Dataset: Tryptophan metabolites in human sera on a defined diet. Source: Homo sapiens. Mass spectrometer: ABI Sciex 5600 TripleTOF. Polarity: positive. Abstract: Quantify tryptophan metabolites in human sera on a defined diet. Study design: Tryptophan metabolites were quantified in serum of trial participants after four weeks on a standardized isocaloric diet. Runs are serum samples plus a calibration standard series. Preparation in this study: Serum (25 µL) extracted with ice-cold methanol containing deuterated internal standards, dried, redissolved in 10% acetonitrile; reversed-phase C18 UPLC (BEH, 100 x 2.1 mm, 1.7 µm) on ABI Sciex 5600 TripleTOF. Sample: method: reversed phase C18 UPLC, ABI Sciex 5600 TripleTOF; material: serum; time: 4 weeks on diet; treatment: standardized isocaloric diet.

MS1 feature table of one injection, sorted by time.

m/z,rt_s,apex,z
402.817,934,1.9e2,-
367.341,934,1.8e2,-
416.324,934,1.8e2,-
361.205,934,1.6e2,-
436.832,934,1.5e2,-
371.272,934,1.5e2,-
436.322,934,1.2e2,-
336.169,934,9.7e1,-
295.187,934,9.1e1,-
394.350,934,7.9e1,-
435.324,936,3.2e2,-
341.307,936,3.2e2,-
393.379,936,1.6e2,-
363.345,936,1.4e2,-
405.338,936,1.2e2,-
401.385,936,6.9e1,-
213.133,936,6.5e1,-
193.142,936,6.5e1,-
468.445,938,3.8e2,-
339.222,938,2.5e2,-
415.320,938,2.5e2,-
305.281,938,2.0e2,-
496.398,938,1.9e2,-
283.210,938,1.7e2,-
327.263,938,1.7e2,-
475.360,938,1.6e2,-
395.370,938,1.6e2,-
361.316,938,1.6e2,-
267.152,938,1.3e2,-
321.246,938,1.2e2,-
414.822,938,7.4e1,-
331.302,941,5.0e2,-
321.275,941,3.9e2,-
213.207,941,3.6e2,-
199.190,941,3.3e2,-
185.172,941,3.0e2,-
427.356,941,3.0e2,-
171.155,941,2.5e2,-
407.390,941,2.4e2,-
157.138,941,1.8e2,-
143.120,941,1.7e2,-
181.177,941,1.5e2,-
241.242,941,1.4e2,-
167.160,941,1.3e2,-
395.259,941,1.3e2,-
341.220,941,1.2e2,-
127.159,941,9.4e1,-
178.176,941,6.1e1,-
111.090,941,6.0e1,-
349.322,943,4.5e2,-
380.255,943,3.2e2,-
488.385,943,2.7e2,-
227.224,943,2.7e2,-
389.312,943,2.6e2,-
267.294,943,2.1e2,-
393.260,943,2.1e2,-
447.439,943,2.0e2,-
153.141,943,1.5e2,-
351.342,943,1.5e2,-
433.420,943,1.4e2,-
301.179,943,1.3e2,-
163.164,943,1.3e2,-
424.411,943,1.2e2,-
129.102,943,1.2e2,-
177.182,943,1.1e2,-
137.145,943,9.2e1,-
115.086,943,6.6e1,-
309.317,943,6.4e1,-
385.380,945,2.9e2,-
406.890,945,2.0e2,-
223.192,945,1.9e2,-
143.972,945,9.5e1,-
477.375,945,8.6e1,-
473.711,945,7.2e1,-
476.362,945,6.8e1,-
147.127,945,6.3e1,-
469.446,948,5.3e2,-
491.428,948,4.6e2,-
343.235,948,2.5e2,-
311.292,948,2.5e2,-
275.194,948,1.4e2,-
460.683,948,1.4e2,-
149.147,948,1.4e2,-
179.160,948,1.3e2,-
355.150,948,1.2e2,-
123.127,948,1.0e2,-
193.177,948,7.5e1,-
471.189,950,6.1e2,-
308.331,950,3.8e2,-
393.133,950,2.0e2,-
123.109,950,1.8e2,-
325.311,950,7.4e1,-
311.182,950,6.8e1,-
341.307,952,6.1e2,-
429.424,952,4.3e2,-
489.385,952,3.7e2,2
297.275,952,3.1e2,-
465.406,952,2.8e2,-
409.344,952,2.3e2,-
451.429,952,1.8e2,-
463.394,952,1.7e2,-
421.376,952,1.3e2,-
431.436,952,1.2e2,-
307.294,952,9.2e1,-
361.351,952,8.1e1,-
385.339,955,5.6e2,-
267.299,955,1.8e2,-
337.273,955,1.8e2,-
431.328,955,1.3e2,-
439.345,955,1.1e2,-
386.348,955,1.0e2,-
277.248,955,9.9e1,-
164.159,955,9.2e1,-
394.343,955,8.0e1,-
261.159,955,6.8e1,-
285.310,957,6.6e2,1
441.351,957,4.1e2,-
366.305,957,2.3e2,-
319.300,957,1.5e2,-
315.288,957,1.5e2,-
345.318,957,1.3e2,-
255.259,957,1.2e2,-
313.312,957,1.2e2,-
212.222,957,1.2e2,-
425.299,957,1.2e2,-
364.854,957,1.1e2,-
239.115,957,1.0e2,-
301.174,957,1.0e2,-
169.138,957,9.0e1,-
306.194,957,8.4e1,-
427.294,957,8.3e1,-
217.218,957,6.8e1,-
156.153,959,2.5e2,-
399.772,959,2.0e2,-
393.377,959,1.7e2,2
373.317,959,1.4e2,-
136.074,959,1.2e2,-
238.243,959,1.1e2,-
350.339,959,1.1e2,-
253.244,959,8.6e1,-
94.072,959,7.7e1,-
123.090,959,6.1e1,-
198.205,961,3.0e2,-
224.225,961,2.9e2,-
430.428,961,2.3e2,-
431.404,961,1.8e2,-
459.362,961,1.1e2,-
121.111,961,9.7e1,-
327.115,961,8.7e1,-
279.413,964,4.7e2,-
184.188,964,3.2e2,-
159.625,964,2.9e2,-
170.171,964,2.7e2,-
165.180,964,2.5e2,-
210.207,964,2.3e2,-
142.136,964,2.1e2,-
196.190,964,1.7e2,-
387.299,964,1.7e2,-
128.118,964,1.4e2,-
151.162,964,1.2e2,-
189.183,964,1.2e2,-
388.303,964,1.0e2,-
393.308,964,7.6e1,-
194.138,964,7.3e1,-
100.084,964,6.1e1,-
105.078,964,4.9e1,-
341.344,966,6.9e2,1
359.358,966,5.5e2,-
489.417,966,2.7e2,-
465.411,966,2.3e2,-
179.197,966,2.1e2,-
418.351,966,1.1e2,-
427.355,966,1.1e2,-
354.344,966,9.9e1,-
449.417,968,2.8e2,-
280.193,968,1.3e2,-
342.820,968,1.2e2,-
326.415,968,8.4e1,-
157.099,968,6.2e1,-
400.386,968,5.6e1,-
169.103,968,5.0e1,-
370.355,971,4.4e2,-
310.346,971,4.3e2,-
301.180,971,3.1e2,-
357.842,971,2.6e2,-
383.343,971,2.5e2,-
476.366,971,2.5e2,-
425.837,971,2.3e2,-
236.192,971,2.2e2,-
363.333,971,2.2e2,-
378.872,971,2.1e2,-
219.196,971,2.1e2,-
425.362,971,2.0e2,-
412.316,971,2.0e2,-
300.178,971,2.0e2,-
433.417,971,1.9e2,-
351.221,971,1.9e2,-
185.133,971,1.6e2,-
425.331,971,1.6e2,-
442.353,971,1.6e2,-
249.209,971,1.5e2,-
372.359,971,1.4e2,-
215.147,971,1.4e2,-
477.378,971,1.4e2,-
270.308,971,1.3e2,-
309.239,971,1.2e2,-
171.117,971,1.1e2,-
97.109,971,8.7e1,-
262.179,971,8.6e1,-
213.169,971,8.3e1,-
431.395,971,8.3e1,-
213.134,971,6.5e1,-
447.400,973,1.9e2,-
476.375,973,1.5e2,-
220.203,973,7.3e1,-
115.103,973,6.0e1,-
205.215,973,5.6e1,-
374.347,975,5.9e2,-
228.220,975,5.8e2,-
226.204,975,5.2e2,-
250.204,975,4.0e2,-
379.326,975,3.1e2,-
437.379,975,2.1e2,-
403.403,975,2.0e2,-
395.413,975,1.5e2,-
161.147,975,1.3e2,-
403.325,975,1.2e2,-
400.315,975,1.2e2,-
175.165,975,1.1e2,-
277.244,975,9.8e1,-
494.712,975,9.7e1,-
453.368,975,9.0e1,-
242.311,975,6.4e1,-
385.877,978,1.1e2,-
401.389,978,9.0e1,-
295.186,978,8.1e1,-
487.400,980,3.0e2,-
431.330,980,2.5e2,-
427.346,980,1.3e2,-
466.414,980,7.6e1,-
265.281,982,4.3e2,-
299.293,982,2.4e2,-
370.855,982,2.2e2,-
214.203,982,1.1e2,-
371.861,982,1.0e2,-
363.219,982,9.2e1,-
311.181,982,7.6e1,-
125.104,982,7.3e1,-
51.013,982,7.2e1,-
493.389,982,7.1e1,-
305.191,984,3.7e2,-
397.801,984,3.3e2,2
367.378,984,2.9e2,-
387.300,984,2.8e2,1
353.337,984,2.6e2,-
239.263,984,2.6e2,-
337.205,984,2.5e2,-
479.390,984,2.3e2,-
349.224,984,2.3e2,-
391.883,984,2.1e2,-
319.232,984,1.8e2,-
311.331,984,1.8e2,-
453.349,984,1.7e2,-
357.845,984,1.6e2,-
235.191,984,1.5e2,-
400.320,984,1.5e2,-
365.179,984,1.3e2,-
313.272,984,1.3e2,-
293.170,984,1.1e2,-
371.209,984,1.0e2,-
389.389,984,8.4e1,-
331.319,984,7.2e1,-
257.275,984,6.8e1,-
185.095,984,6.4e1,-
435.447,987,4.5e2,-
378.307,987,3.3e2,-
409.318,987,2.8e2,2
375.333,987,2.5e2,-
371.309,987,1.7e2,2
394.343,987,1.6e2,-
383.335,987,1.1e2,-
90.514,987,1.1e2,-
92.044,987,9.2e1,-
215.149,987,9.0e1,-
99.976,987,7.4e1,-
94.072,987,5.8e1,-
334.311,989,7.2e2,-
403.400,989,6.2e2,-
183.156,989,4.3e2,-
340.323,989,3.4e2,-
163.127,989,3.3e2,-
135.129,989,2.5e2,-
436.327,989,1.9e2,-
165.143,989,1.8e2,-
396.297,989,1.7e2,-
368.380,989,1.2e2,-
147.130,989,1.1e2,-
398.887,989,1.1e2,-
405.339,989,1.0e2,-
336.167,989,8.2e1,-
268.293,991,4.3e2,-
188.667,991,2.5e2,-
55.011,991,2.3e2,-
365.282,991,1.1e2,-
387.798,991,9.2e1,-
84.966,991,7.9e1,-
480.032,991,7.8e1,-
226.239,991,6.9e1,-
405.418,994,1.6e2,-
433.382,994,1.1e2,-
371.145,994,1.0e2,-
461.378,994,9.0e1,-
179.124,994,5.0e1,-
226.204,996,3.3e2,-
311.291,996,2.3e2,-
211.190,996,1.7e2,-
281.278,998,5.5e2,-
261.250,998,5.4e2,-
303.339,998,3.4e2,-
250.206,998,2.4e2,-
243.237,998,1.8e2,-
438.430,998,1.7e2,-
422.342,998,1.7e2,-
137.145,998,1.3e2,-
327.240,998,1.2e2,-
377.368,998,1.2e2,-
240.258,998,1.2e2,-
308.281,998,1.1e2,-
401.346,998,1.1e2,-
197.173,998,1.1e2,-
123.127,998,9.1e1,-
467.430,1001,2.2e2,-
469.444,1001,1.8e2,-
371.271,1001,1.4e2,-
342.135,1001,9.9e1,-
384.822,1001,8.1e1,-
366.785,1001,6.2e1,-
56.015,1001,5.7e1,-
399.355,1003,7.3e2,-
257.202,1003,6.8e2,-
357.291,1003,6.7e2,2
427.296,1003,5.2e2,-
482.463,1003,3.4e2,-
419.359,1003,3.2e2,-
449.415,1003,2.9e2,-
328.300,1003,1.8e2,-
336.365,1003,1.7e2,-
282.310,1003,1.2e2,-
477.375,1003,1.0e2,-
434.348,1003,9.4e1,-
350.292,1003,7.5e1,-
212.223,1003,6.8e1,-
242.307,1003,6.1e1,-
214.202,1005,2.0e2,-
421.401,1005,2.0e2,-
351.340,1005,1.6e2,-
283.206,1005,1.2e2,-
364.776,1005,9.4e1,-
393.881,1005,9.3e1,-
301.273,1005,8.1e1,-
236.263,1007,4.4e2,-
479.388,1007,2.6e2,-
366.278,1007,2.5e2,-
321.315,1007,1.8e2,-
254.275,1007,1.1e2,-
365.845,1010,1.5e2,-
402.323,1010,9.5e1,-
394.347,1012,2.0e2,-
394.310,1012,1.4e2,-
359.336,1012,1.2e2,-
404.374,1012,1.2e2,-
259.219,1012,9.5e1,-
357.190,1012,8.7e1,-
355.153,1012,7.3e1,-
371.360,1014,6.9e2,1
375.334,1014,6.2e2,1
183.156,1014,5.3e2,-
264.297,1014,5.1e2,-
384.318,1014,4.2e2,-
199.152,1014,4.0e2,-
313.181,1014,3.8e2,-
349.329,1014,2.1e2,-
163.126,1014,2.0e2,-
262.281,1014,1.9e2,-
223.193,1014,1.9e2,-
336.168,1014,1.7e2,-
475.438,1014,1.6e2,-
395.374,1014,1.4e2,-
445.373,1014,1.3e2,-
260.361,1014,9.6e1,-
279.124,1014,9.2e1,-
97.109,1014,7.0e1,-
147.130,1014,6.2e1,-
299.252,1014,6.2e1,-
365.343,1017,3.8e2,-
221.177,1017,1.3e2,-
263.264,1017,1.2e2,-
405.338,1019,1.2e2,-
391.881,1019,1.1e2,-
431.441,1019,1.1e2,-
